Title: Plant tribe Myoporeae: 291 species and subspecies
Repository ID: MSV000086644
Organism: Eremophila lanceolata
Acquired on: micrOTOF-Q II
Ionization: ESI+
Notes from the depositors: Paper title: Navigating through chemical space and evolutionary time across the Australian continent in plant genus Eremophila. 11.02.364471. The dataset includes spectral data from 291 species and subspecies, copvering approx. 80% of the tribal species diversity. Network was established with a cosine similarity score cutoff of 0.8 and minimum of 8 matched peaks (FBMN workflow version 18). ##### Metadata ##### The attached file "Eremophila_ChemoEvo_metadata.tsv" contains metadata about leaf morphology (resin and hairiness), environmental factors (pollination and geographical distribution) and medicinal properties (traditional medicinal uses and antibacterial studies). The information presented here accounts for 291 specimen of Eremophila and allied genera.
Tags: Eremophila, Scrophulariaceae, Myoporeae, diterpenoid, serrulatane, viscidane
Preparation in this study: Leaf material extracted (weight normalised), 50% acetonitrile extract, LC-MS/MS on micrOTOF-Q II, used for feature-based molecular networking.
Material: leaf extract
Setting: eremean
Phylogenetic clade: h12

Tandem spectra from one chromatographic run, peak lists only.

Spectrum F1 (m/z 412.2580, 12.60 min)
| m/z | rel. int. |
|---|---|
| 95.044 | 89 |
| 107.047 | 61 |
| 204.083 | 59 |
| 261.138 | 62 |
| 281.178 | 88 |
| 289.213 | 153 |
| 290.226 | 77 |
| 299.204 | 113 |
| 317.211 | 999 |
| 318.210 | 279 |
| 319.220 | 60 |
| 335.219 | 150 |
| 359.217 | 93 |
| 377.228 | 88 |

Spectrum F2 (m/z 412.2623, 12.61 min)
| m/z | rel. int. |
|---|---|
| 213.181 | 56 |
| 271.206 | 148 |
| 289.213 | 154 |
| 299.202 | 198 |
| 300.201 | 66 |
| 317.209 | 999 |
| 318.215 | 166 |
| 318.268 | 98 |
| 335.226 | 205 |
| 349.241 | 75 |
| 359.214 | 98 |
| 360.230 | 76 |
| 377.216 | 83 |
| 378.261 | 100 |

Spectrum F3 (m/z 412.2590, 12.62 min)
| m/z | rel. int. |
|---|---|
| 243.173 | 67 |
| 259.173 | 67 |
| 271.200 | 111 |
| 289.217 | 127 |
| 290.211 | 66 |
| 299.200 | 105 |
| 300.205 | 92 |
| 317.211 | 999 |
| 318.215 | 198 |
| 318.274 | 83 |
| 319.207 | 92 |
| 335.225 | 145 |
| 336.218 | 79 |
| 359.220 | 67 |

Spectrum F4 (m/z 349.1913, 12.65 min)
| m/z | rel. int. |
|---|---|
| 123.111 | 191 |
| 133.100 | 212 |
| 161.060 | 469 |
| 163.075 | 176 |
| 205.125 | 154 |
| 229.194 | 421 |
| 257.190 | 473 |
| 275.200 | 303 |
| 285.184 | 530 |
| 286.196 | 154 |
| 295.166 | 248 |
| 313.180 | 530 |
| 331.189 | 999 |
| 332.191 | 240 |

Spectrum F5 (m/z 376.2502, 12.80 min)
| m/z | rel. int. |
|---|---|
| 209.131 | 355 |
| 275.213 | 230 |
| 292.198 | 460 |
| 293.184 | 668 |
| 294.200 | 497 |
| 299.196 | 240 |
| 300.185 | 299 |
| 302.184 | 999 |

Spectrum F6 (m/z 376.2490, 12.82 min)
| m/z | rel. int. |
|---|---|
| 86.113 | 82 |
| 105.072 | 82 |
| 208.132 | 120 |
| 209.127 | 333 |
| 210.120 | 87 |
| 218.127 | 151 |
| 269.185 | 79 |
| 275.176 | 99 |
| 292.203 | 654 |
| 293.191 | 652 |
| 294.197 | 99 |
| 302.184 | 999 |
| 303.193 | 217 |
| 358.250 | 335 |

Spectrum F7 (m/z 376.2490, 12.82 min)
| m/z | rel. int. |
|---|---|
| 191.115 | 40 |
| 208.143 | 52 |
| 209.130 | 347 |
| 210.125 | 83 |
| 218.137 | 78 |
| 275.177 | 41 |
| 276.194 | 49 |
| 292.205 | 455 |
| 293.189 | 665 |
| 294.193 | 95 |
| 302.187 | 999 |
| 303.187 | 135 |
| 358.248 | 125 |
| 359.245 | 72 |

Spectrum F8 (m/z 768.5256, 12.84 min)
| m/z | rel. int. |
|---|---|
| 376.260 | 999 |
| 377.258 | 238 |
| 377.427 | 33 |
| 378.277 | 51 |
| 378.318 | 33 |
| 393.285 | 752 |
| 393.455 | 30 |
| 394.288 | 190 |
| 395.295 | 42 |
| 396.314 | 36 |
| 757.964 | 33 |

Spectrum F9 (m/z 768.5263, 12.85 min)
| m/z | rel. int. |
|---|---|
| 376.261 | 999 |
| 376.437 | 26 |
| 377.259 | 187 |
| 378.266 | 40 |
| 393.285 | 714 |
| 393.413 | 56 |
| 394.287 | 216 |
| 395.289 | 51 |
| 729.739 | 25 |

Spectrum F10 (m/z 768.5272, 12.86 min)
| m/z | rel. int. |
|---|---|
| 376.260 | 999 |
| 376.388 | 34 |
| 377.258 | 196 |
| 378.260 | 46 |
| 393.289 | 519 |
| 394.288 | 150 |
| 429.157 | 17 |

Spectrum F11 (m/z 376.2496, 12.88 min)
| m/z | rel. int. |
|---|---|
| 125.075 | 46 |
| 208.141 | 69 |
| 209.128 | 405 |
| 210.124 | 70 |
| 218.131 | 83 |
| 219.135 | 65 |
| 275.172 | 159 |
| 292.202 | 801 |
| 293.187 | 632 |
| 294.193 | 151 |
| 302.186 | 999 |
| 303.189 | 187 |
| 358.250 | 281 |
| 359.259 | 60 |

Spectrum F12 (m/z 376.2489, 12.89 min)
| m/z | rel. int. |
|---|---|
| 57.074 | 57 |
| 125.069 | 57 |
| 126.052 | 72 |
| 208.143 | 98 |
| 209.128 | 380 |
| 218.127 | 81 |
| 275.174 | 103 |
| 292.202 | 572 |
| 293.188 | 659 |
| 294.189 | 91 |
| 302.187 | 999 |
| 303.194 | 170 |
| 358.254 | 186 |
| 359.255 | 66 |
